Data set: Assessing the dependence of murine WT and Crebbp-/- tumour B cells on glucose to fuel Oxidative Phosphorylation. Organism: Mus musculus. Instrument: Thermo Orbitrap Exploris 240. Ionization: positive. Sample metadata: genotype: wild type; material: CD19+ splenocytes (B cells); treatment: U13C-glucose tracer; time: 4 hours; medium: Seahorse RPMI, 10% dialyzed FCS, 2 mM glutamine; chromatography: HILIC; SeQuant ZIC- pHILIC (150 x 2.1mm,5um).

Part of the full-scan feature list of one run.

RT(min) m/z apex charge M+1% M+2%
7.62 570.180 2.9e5 1 19 16
7.62 129.066 1.9e5 - - -
7.62 170.058 8.2e4 - - -
7.62 197.154 4.5e4 - - -
7.62 217.107 4.2e4 - - -
7.64 381.074 1.5e5 - - -
7.64 367.165 7.8e4 - - -
7.64 335.158 5.4e4 - - -
7.64 592.162 5.3e4 - - -
7.64 166.975 5.0e4 - - -
7.66 103.087 2.0e5 - - -
7.66 85.076 1.5e5 - - -
7.66 234.085 5.1e4 - - -
7.66 228.232 4.1e4 - - -
7.67 405.200 3.5e5 - - -
7.67 339.621 1.4e5 - - -
7.67 256.059 7.2e4 - - -
7.67 461.130 4.5e4 - - -
7.69 195.123 4.2e4 - - -
7.70 217.130 6.2e5 1 8 -
7.70 206.139 7.3e4 - - -
7.70 434.039 6.6e4 - - -
7.70 128.954 6.1e4 - - -
7.70 162.929 5.6e4 - - -
7.72 110.027 2.5e5 - - -
7.72 110.071 1.0e5 - - -
7.72 252.049 6.4e4 - - -
7.72 250.042 5.4e4 - - -
7.72 262.144 4.8e4 - - -
7.73 169.058 7.3e5 - - -
7.73 291.069 2.1e5 - - -
7.73 290.035 1.1e5 - - -
7.75 106.086 2.2e5 - - -
7.75 96.957 5.6e4 - - -
7.75 239.201 4.4e4 - - -
7.76 113.090 6.9e4 - - -
7.78 147.072 2.6e5 - - -
7.78 447.161 1.5e5 1 17 -
7.78 427.154 6.0e4 - - -
7.78 316.285 5.2e4 - - -
7.78 445.666 4.9e4 - - -
7.78 505.162 4.6e4 - - -
7.78 212.054 4.0e4 - - -
7.80 156.077 7.8e5 - - -
7.80 147.079 7.6e5 1 11 10
7.80 147.080 3.3e5 - - -
7.80 147.081 2.4e5 - - -
7.80 215.094 1.9e5 - - -
7.80 225.054 1.2e5 - - -
7.80 396.111 1.2e5 - - -
7.80 147.082 1.1e5 - - -
7.80 225.016 9.6e4 - - -
7.80 511.733 5.0e4 - - -
7.80 207.014 4.8e4 - - -
7.80 266.043 4.1e4 - - -
7.80 212.143 4.0e4 - - -
7.81 101.071 4.7e5 - - -
7.81 191.040 3.9e5 1 9 -
7.81 226.050 2.3e5 - - -
7.81 151.048 1.8e5 - - -
7.81 331.093 1.6e5 - - -
7.81 189.123 1.6e5 - - -
7.81 152.032 1.5e5 - - -
7.81 416.028 8.5e4 - - -
7.81 206.102 8.0e4 - - -
7.81 337.110 7.8e4 - - -
7.81 304.103 7.8e4 - - -
7.81 399.120 6.7e4 - - -
7.81 353.075 6.5e4 - - -
7.81 340.123 6.4e4 - - -
7.81 418.093 5.4e4 - - -
7.81 135.066 4.7e4 - - -
7.81 265.166 4.6e4 - - -
7.81 564.162 4.5e4 - - -
7.81 499.144 4.4e4 - - -
7.83 380.146 3.1e5 1 15 -
7.83 656.253 3.1e5 1 26 10
7.83 446.169 2.6e5 - - -
7.83 185.032 2.3e5 - - -
7.83 402.128 2.2e5 - - -
7.83 155.043 2.0e5 - - -
7.83 315.128 1.8e5 - - -
7.83 855.841 1.2e5 - - -
7.83 171.076 1.0e5 - - -
7.83 856.242 9.0e4 - - -
7.83 542.180 6.9e4 - - -
7.83 591.235 6.5e4 - - -
7.83 420.638 6.4e4 - - -
7.83 477.162 6.3e4 - - -
7.83 109.076 5.6e4 - - -
7.84 148.074 3.4e5 - - -
7.84 152.093 1.6e5 - - -
7.84 461.139 1.5e5 - - -
7.84 146.092 1.2e5 - - -
7.84 485.128 5.2e4 - - -
7.84 97.040 4.6e4 - - -
7.84 213.185 4.6e4 - - -
7.84 154.044 4.4e4 - - -
7.84 616.288 4.4e4 - - -
7.84 210.072 4.4e4 - - -
7.86 426.048 8.5e4 - - -
7.86 293.146 7.8e4 - - -
7.86 528.165 6.4e4 - - -
7.86 339.059 5.6e4 - - -
7.86 397.184 5.5e4 - - -
7.86 550.147 4.9e4 - - -
7.86 131.047 4.1e4 - - -
7.86 449.131 4.1e4 - - -
7.87 317.077 1.1e5 - - -
7.87 323.094 6.4e4 - - -
7.87 301.112 6.2e4 - - -
7.87 345.076 4.7e4 - - -
7.87 424.363 4.2e4 - - -
7.89 87.055 2.4e5 - - -
7.89 388.113 1.7e5 - - -
7.89 315.301 8.6e4 - - -
7.89 514.149 7.9e4 - - -
7.89 211.000 7.0e4 - - -
7.89 366.131 5.3e4 - - -
7.89 261.145 4.4e4 - - -
7.89 112.076 4.0e4 - - -
7.91 177.025 3.4e5 - - -
7.91 344.149 2.0e5 - - -
7.91 564.175 1.7e5 1 33 -
7.91 212.035 1.6e5 - - -
7.91 303.061 1.3e5 - - -
7.91 382.096 9.9e4 - - -
7.91 116.034 8.2e4 - - -
7.91 202.107 5.1e4 - - -
7.91 325.043 5.1e4 - - -
7.91 375.069 5.0e4 - - -
7.91 134.058 4.0e4 - - -
7.92 559.158 6.4e5 1 17 7
7.92 155.043 5.7e5 - - -
7.92 353.087 2.9e5 1 22 -
7.92 637.136 1.4e5 - - -
7.92 642.153 4.8e4 - - -
7.92 352.084 4.2e4 - - -
7.94 172.133 1.0e5 - - -
7.94 297.095 8.3e4 - - -
7.94 576.194 7.4e4 - - -
7.94 318.061 5.3e4 - - -
7.94 86.097 5.3e4 - - -
7.94 581.140 4.9e4 - - -
7.95 98.071 6.1e5 - - -
7.95 370.052 1.3e5 - - -
7.95 855.942 8.9e4 - - -
7.95 425.363 6.0e4 - - -
7.95 478.092 5.5e4 - - -
7.95 85.076 5.2e4 - - -
7.95 256.166 4.3e4 - - -
7.95 691.115 4.0e4 - - -
7.98 212.089 4.5e5 - - -
7.98 674.150 9.6e4 - - -
7.98 668.130 6.1e4 - - -
7.98 686.099 5.7e4 - - -
7.98 855.741 5.2e4 - - -
7.98 526.432 4.0e4 - - -
8.00 664.117 4.2e5 1 27 18
8.00 669.134 3.9e5 1 20 9
8.00 223.144 1.8e5 - - -
8.00 128.082 1.3e5 - - -
8.00 162.929 5.1e4 - - -
8.00 170.129 4.1e4 - - -
8.00 286.238 4.0e4 - - -
8.01 374.037 6.5e4 - - -
8.01 368.020 5.7e4 - - -
8.01 179.064 4.0e4 - - -
8.01 266.233 4.0e4 - - -
8.03 186.124 3.3e5 - - -
8.03 215.094 1.7e5 - - -
8.03 346.038 1.4e5 - - -
8.03 557.125 8.8e4 - - -
8.03 308.101 6.4e4 - - -
8.03 332.562 5.9e4 - - -
8.03 342.202 5.0e4 - - -
8.03 314.179 5.0e4 - - -
8.03 335.070 4.7e4 - - -
8.03 579.108 4.0e4 - - -
8.05 352.055 2.8e5 1 12 -
8.05 615.175 1.9e5 1 32 -
8.05 637.157 1.8e5 - - -
8.05 144.982 1.5e5 - - -
8.05 301.143 1.0e5 - - -
8.05 128.071 7.8e4 - - -
8.05 653.122 7.0e4 - - -
8.05 146.980 6.7e4 - - -
8.05 105.068 5.5e4 - - -
8.05 279.067 5.0e4 - - -
8.05 188.958 4.9e4 - - -
8.05 154.086 4.0e4 - - -
8.06 541.161 5.1e5 1 23 10
8.06 102.055 4.8e5 - - -
8.06 97.991 2.7e5 - - -
8.06 346.047 2.1e5 - - -
8.06 309.089 1.0e5 - - -
8.06 563.143 9.8e4 - - -
8.06 384.610 6.1e4 - - -
8.06 323.102 4.6e4 - - -
8.06 338.342 4.4e4 - - -
8.06 77.023 4.2e4 - - -
8.06 290.087 4.1e4 - - -
8.08 313.108 1.8e5 - - -
8.08 486.281 1.4e5 1 30 -
8.08 148.056 1.1e5 - - -
8.08 179.048 5.7e4 - - -
8.09 147.092 3.4e5 - - -
8.09 493.091 2.5e5 - - -
8.09 306.076 1.7e5 - - -
8.09 249.016 1.1e5 - - -
8.09 515.073 9.6e4 - - -
8.09 104.073 9.3e4 - - -
8.09 177.033 7.9e4 - - -
8.09 659.139 5.9e4 - - -
8.09 114.055 4.6e4 - - -
8.09 72.081 4.2e4 - - -
8.09 240.171 4.2e4 - - -
8.09 211.133 4.1e4 - - -
8.11 105.074 4.8e5 - - -
8.11 178.123 1.9e5 - - -
8.11 151.070 1.1e5 - - -
8.11 345.084 1.1e5 - - -
8.11 271.227 4.8e4 - - -
8.11 133.079 4.1e4 - - -
8.11 565.178 4.0e4 - - -
8.12 123.055 1.1e5 - - -
8.12 317.154 8.6e4 - - -
8.12 238.107 7.4e4 - - -
8.12 226.107 5.8e4 - - -
8.12 388.342 5.0e4 - - -
8.12 297.148 4.5e4 - - -
8.12 230.175 4.5e4 - - -
8.14 148.062 7.4e5 1 10 -
8.14 856.041 1.3e5 - - -
8.14 229.199 8.7e4 - - -
8.14 132.056 7.4e4 - - -
8.14 290.072 7.4e4 - - -
8.14 89.071 5.8e4 - - -
8.14 191.111 5.1e4 - - -
8.14 361.154 4.2e4 - - -
8.14 264.159 4.2e4 - - -
8.14 294.134 4.1e4 - - -
8.14 190.957 4.1e4 - - -
8.15 148.064 2.9e5 - - -
8.15 355.043 1.8e5 - - -
8.15 425.179 1.5e5 - - -
8.15 361.060 1.4e5 - - -
8.15 304.595 1.1e5 - - -
8.15 334.064 8.2e4 - - -
8.15 566.131 7.4e4 - - -
8.15 174.112 5.3e4 - - -
8.15 400.104 5.1e4 - - -
8.15 494.095 5.0e4 - - -
8.15 198.112 4.7e4 - - -
8.15 175.108 4.5e4 - - -
8.15 424.363 4.4e4 - - -
8.17 212.088 6.0e5 - - -
8.17 192.024 5.9e5 1 9 -
8.17 480.114 4.9e5 1 24 -
8.17 544.149 2.2e5 1 30 -
8.17 403.112 1.8e5 - - -
8.17 212.138 1.0e5 - - -
8.17 212.052 1.0e5 - - -
8.17 215.103 7.6e4 - - -
8.17 149.060 7.0e4 - - -
8.17 361.183 5.9e4 - - -
8.17 207.998 5.3e4 - - -
8.17 336.181 5.1e4 - - -
8.17 291.050 5.0e4 - - -
8.17 405.173 4.9e4 - - -
8.17 317.171 4.1e4 - - -
8.18 212.103 4.4e5 - - -
8.18 212.105 2.8e5 - - -
8.18 170.042 2.6e5 - - -
8.18 118.061 2.5e5 - - -
8.18 339.078 1.6e5 - - -
8.18 149.058 1.5e5 - - -
8.18 317.096 1.3e5 - - -
8.18 107.053 1.1e5 - - -
8.18 295.114 1.0e5 - - -
8.18 340.081 7.7e4 - - -
8.18 394.190 7.5e4 - - -
8.18 439.211 7.3e4 - - -
8.18 406.223 5.5e4 - - -
8.18 518.061 5.4e4 - - -
8.18 198.128 5.1e4 - - -
8.18 370.186 4.6e4 - - -
8.18 78.046 4.6e4 - - -
8.18 186.016 4.2e4 - - -
8.20 106.050 5.9e5 - - -
8.20 333.061 5.7e5 - - -
8.20 76.039 2.9e5 - - -
8.20 151.071 2.6e5 1 14 -
8.20 215.094 2.5e5 - - -
8.20 381.130 1.1e5 - - -
8.20 212.107 1.0e5 - - -
8.20 530.271 9.5e4 - - -
8.20 85.048 9.2e4 - - -
8.20 380.174 6.1e4 - - -
8.20 283.165 5.4e4 - - -
8.20 386.192 5.2e4 - - -
8.20 149.023 4.8e4 - - -
8.20 154.044 4.5e4 - - -
8.20 495.076 4.4e4 - - -
8.20 365.078 4.3e4 - - -
8.20 171.076 4.3e4 - - -
8.21 161.107 7.5e5 - - -
8.21 226.038 2.0e5 - - -
8.21 502.096 1.8e5 1 26 -
8.21 148.056 1.5e5 - - -
8.21 317.083 1.3e5 - - -
8.21 109.060 8.6e4 - - -
8.21 131.034 8.2e4 - - -
8.21 524.078 7.3e4 - - -
8.21 339.065 6.6e4 - - -
8.21 211.057 5.7e4 - - -
8.21 227.114 5.5e4 - - -
8.21 114.066 5.1e4 - - -
8.21 326.160 4.6e4 - - -
8.23 216.063 3.5e5 - - -
8.23 238.045 1.5e5 - - -
8.23 427.151 7.3e4 - - -
8.23 80.037 4.5e4 - - -
8.23 422.185 4.4e4 - - -
8.23 408.369 4.2e4 - - -
8.24 397.095 1.3e5 - - -
8.24 212.110 7.2e4 - - -
8.24 309.129 5.9e4 - - -
8.24 449.133 5.6e4 - - -
8.24 209.069 5.0e4 - - -
8.24 268.061 4.1e4 - - -
8.24 123.100 4.0e4 - - -
8.26 185.077 7.8e5 - - -
8.26 227.034 3.2e5 1 23 -
8.26 258.153 5.1e4 - - -
8.26 213.185 4.5e4 - - -
8.28 329.149 5.5e5 1 9 6
8.28 353.109 7.6e4 - - -
8.28 252.049 6.5e4 - - -
8.28 587.249 6.5e4 - - -
8.28 375.090 6.1e4 - - -
8.28 237.076 4.5e4 - - -
8.28 172.097 4.2e4 - - -
8.28 101.035 4.1e4 - - -
8.28 148.095 4.0e4 - - -
8.29 184.067 1.3e5 - - -
8.29 291.069 1.0e5 - - -
8.29 369.074 7.2e4 - - -
8.29 292.142 4.2e4 - - -
8.31 656.253 1.1e5 - - -
8.31 236.081 4.8e4 - - -
8.31 325.610 4.7e4 - - -
8.32 161.107 7.3e5 - - -
8.32 98.071 5.8e5 - - -
8.32 103.087 5.5e5 - - -
8.32 341.027 6.6e4 - - -
8.32 513.139 6.5e4 - - -
8.32 397.184 4.1e4 - - -
8.34 417.143 3.1e5 - - -
8.34 319.045 1.4e5 - - -
8.34 461.139 1.2e5 - - -
8.34 389.122 9.2e4 - - -
8.34 377.151 5.9e4 - - -
8.34 281.058 5.5e4 - - -
8.35 427.106 2.1e5 - - -
8.35 222.029 1.2e5 - - -
8.35 311.599 1.0e5 - - -
8.35 491.157 8.6e4 - - -
8.35 125.000 7.8e4 - - -
8.35 495.121 5.8e4 - - -
8.35 208.133 5.7e4 - - -
8.35 156.042 5.0e4 - - -
8.35 686.201 4.6e4 - - -
8.35 270.148 4.0e4 - - -
8.37 184.079 3.6e5 - - -
8.37 473.139 2.8e5 1 18 -
8.37 284.033 2.6e5 - - -
8.37 361.075 2.0e5 - - -
8.37 185.071 2.0e5 - - -
8.37 355.058 1.7e5 - - -
8.37 263.050 1.7e5 - - -
8.37 184.107 7.7e4 - - -
8.37 184.082 7.3e4 - - -
8.37 510.077 7.1e4 - - -
8.37 184.061 7.0e4 - - -
8.37 184.038 6.8e4 - - -
8.37 425.045 6.4e4 - - -
8.37 386.101 5.2e4 - - -
8.37 600.284 4.9e4 - - -
8.37 197.041 4.5e4 - - -
8.37 383.068 4.4e4 - - -
8.37 267.195 4.1e4 - - -
8.38 184.078 3.8e5 - - -
8.38 488.095 2.2e5 - - -
8.38 246.156 8.5e4 - - -
8.38 86.097 8.5e4 - - -
8.38 283.576 7.2e4 - - -
8.38 452.083 6.3e4 - - -
8.38 226.993 5.8e4 - - -
8.38 418.005 4.7e4 - - -
